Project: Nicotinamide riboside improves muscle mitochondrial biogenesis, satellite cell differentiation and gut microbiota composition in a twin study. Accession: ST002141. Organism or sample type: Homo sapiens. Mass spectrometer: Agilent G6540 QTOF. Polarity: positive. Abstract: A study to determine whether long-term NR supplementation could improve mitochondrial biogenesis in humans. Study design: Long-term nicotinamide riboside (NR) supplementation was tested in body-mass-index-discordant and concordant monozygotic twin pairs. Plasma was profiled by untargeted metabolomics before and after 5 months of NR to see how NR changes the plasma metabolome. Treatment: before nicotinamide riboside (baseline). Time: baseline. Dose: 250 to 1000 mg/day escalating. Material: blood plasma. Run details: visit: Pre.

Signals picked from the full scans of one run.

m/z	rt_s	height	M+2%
237.170	641	1.5e3	-
165.112	641	1.0e3	-
707.491	641	6.3e2	-
582.594	641	5.1e2	-
182.986	642	8.1e2	-
211.088	642	4.6e2	-
146.081	642	4.5e2	-
565.567	643	2.2e3	-
780.637	643	6.1e2	-
123.089	643	5.5e2	-
381.335	643	4.2e2	-
728.603	643	4.2e2	-
754.620	643	3.9e2	-
133.084	644	5.2e2	-
742.621	644	4.5e2	-
229.197	644	4.4e2	-
714.585	644	3.8e2	-
172.956	645	7.2e2	-
593.598	645	6.1e2	-
522.598	645	5.0e2	-
235.000	645	4.1e2	-
453.401	645	4.9e2	-
395.359	645	4.2e2	-
110.059	646	4.3e2	-
527.429	646	4.1e2	-
279.158	648	4.6e2	-
483.411	648	7.7e2	-
812.701	648	4.5e2	-
294.207	649	5.1e2	-
114.066	649	4.1e2	-
701.631	650	4.0e2	-
454.374	650	3.9e2	-
325.203	651	5.0e2	-
768.705	651	4.7e2	-
794.722	651	4.3e2	-
683.600	651	5.8e2	-
700.628	652	1.0e3	-
822.756	652	4.9e2	-
684.605	652	4.5e2	-
796.735	652	5.2e2	-
848.772	652	5.0e2	-
251.155	652	4.1e2	-
227.174	653	8.8e2	-
319.282	653	4.6e2	-
110.060	653	4.2e2	-
239.153	654	6.0e2	-
902.818	656	5.7e2	-
876.797	656	4.2e2	-
824.765	657	4.9e2	-
123.056	658	5.2e2	-
365.342	659	6.7e2	-
149.070	659	4.5e2	-
372.274	660	6.8e2	-
277.198	660	6.1e2	-
216.159	660	4.3e2	-
214.181	660	7.0e2	-
234.096	661	6.2e2	-
133.076	661	5.7e2	-
341.353	661	4.0e2	-
410.346	662	5.3e2	-
394.315	662	5.2e2	-
676.679	662	5.0e2	-
256.226	662	4.7e2	-
237.233	662	4.0e2	-
605.388	662	1.2e3	-
199.131	662	7.2e2	-
277.201	662	6.4e2	-
484.407	662	6.0e2	-
243.205	663	7.6e2	-
456.350	663	4.2e2	-
385.349	663	9.3e2	-
358.094	663	7.9e2	-
290.285	663	4.5e2	-
283.281	663	3.9e2	-
585.475	664	6.2e2	-
547.401	664	5.5e2	-
672.526	665	6.5e2	-
566.569	665	5.6e2	-
240.198	665	5.4e2	-
396.356	665	5.1e2	-
498.401	665	4.2e2	-
262.254	665	7.5e2	-
381.338	665	7.0e2	-
208.169	665	6.6e2	-
277.198	666	7.6e2	-
365.348	666	7.2e2	-
396.330	666	4.2e2	-
700.568	666	3.9e2	-
351.330	667	8.1e2	-
72.044	667	7.8e2	-
710.206	667	7.8e2	-
732.546	667	5.1e2	-
422.345	667	4.7e2	-
230.178	667	4.6e2	-
325.205	667	4.2e2	-
620.365	667	4.1e2	-
319.284	667	6.1e2	-
306.277	667	5.1e2	-
352.325	668	5.9e2	-
213.145	668	4.5e2	-
133.076	668	5.6e2	-
226.121	668	4.8e2	-
300.288	668	4.4e2	-
147.055	668	4.0e2	-
114.055	669	6.7e2	-
325.200	669	5.8e2	-
689.523	669	5.2e2	-
272.258	669	4.7e2	-
289.294	669	4.6e2	-
356.314	669	4.2e2	-
203.064	670	9.8e2	-
214.181	670	7.4e2	-
528.434	670	4.8e2	-
228.231	670	4.2e2	-
354.337	670	8.3e2	-
200.164	670	5.7e2	-
283.175	670	4.9e2	-
352.319	670	4.8e2	-
251.156	670	4.3e2	-
454.376	671	6.3e2	-
470.380	671	3.9e2	-
227.174	671	1.7e3	-
198.184	671	5.7e2	-
169.086	672	7.3e2	-
224.128	672	6.8e2	-
235.131	673	4.4e2	-
240.194	673	4.4e2	-
251.159	673	4.1e2	-
806.572	673	4.0e2	-
242.213	673	3.8e2	-
508.544	673	4.4e2	-
239.082	674	1.3e3	-
244.263	674	5.0e2	-
452.356	674	4.7e2	-
349.295	674	4.5e2	-
305.270	674	4.2e2	-
143.120	674	4.1e2	-
665.464	674	4.0e2	-
309.225	674	3.9e2	-
322.286	674	6.3e2	-
585.476	674	6.2e2	-
138.102	674	6.1e2	-
541.453	674	5.6e2	-
152.100	674	4.1e2	-
149.070	675	4.4e2	-
294.206	675	4.2e2	-
268.227	675	3.9e2	-
319.285	676	8.3e2	-
137.071	676	7.8e2	-
200.166	676	6.0e2	-
356.316	676	4.8e2	-
408.329	676	4.7e2	-
172.134	676	4.6e2	-
341.133	676	4.5e2	-
484.408	676	4.4e2	-
366.372	676	1.1e3	-
243.136	676	5.8e2	-
311.184	676	5.3e2	-
149.023	676	4.6e2	-
422.351	676	4.3e2	-
226.179	677	1.7e3	-
358.091	677	7.9e2	-
172.170	677	5.6e2	-
344.228	677	5.2e2	-
228.229	677	5.0e2	-
157.170	678	7.4e2	-
245.194	678	6.3e2	-
131.080	678	5.2e2	-
230.176	678	5.1e2	-
142.096	678	4.9e2	-
181.169	678	4.6e2	-
125.070	678	4.2e2	-
223.990	678	4.2e2	-
237.232	678	9.6e2	-
316.321	678	6.9e2	-
256.263	678	6.7e2	-
300.202	678	6.6e2	-
369.348	678	4.5e2	-
759.573	678	4.4e2	-
328.213	678	3.9e2	-
391.341	679	9.9e2	-
538.539	679	8.4e2	-
319.282	679	4.3e2	-
782.568	679	4.0e2	-
251.184	679	6.6e2	-
266.225	679	4.4e2	-
152.117	680	7.4e2	-
645.496	680	4.1e2	-
432.281	680	3.8e2	-
277.200	681	7.1e2	-
256.176	681	6.4e2	-
272.224	681	5.5e2	-
211.172	681	4.5e2	-
193.143	681	7.6e2	-
408.334	681	6.9e2	-
758.569	682	6.3e2	-
164.143	682	6.0e2	-
289.292	682	5.4e2	-
193.157	682	4.5e2	-
410.345	682	4.2e2	-
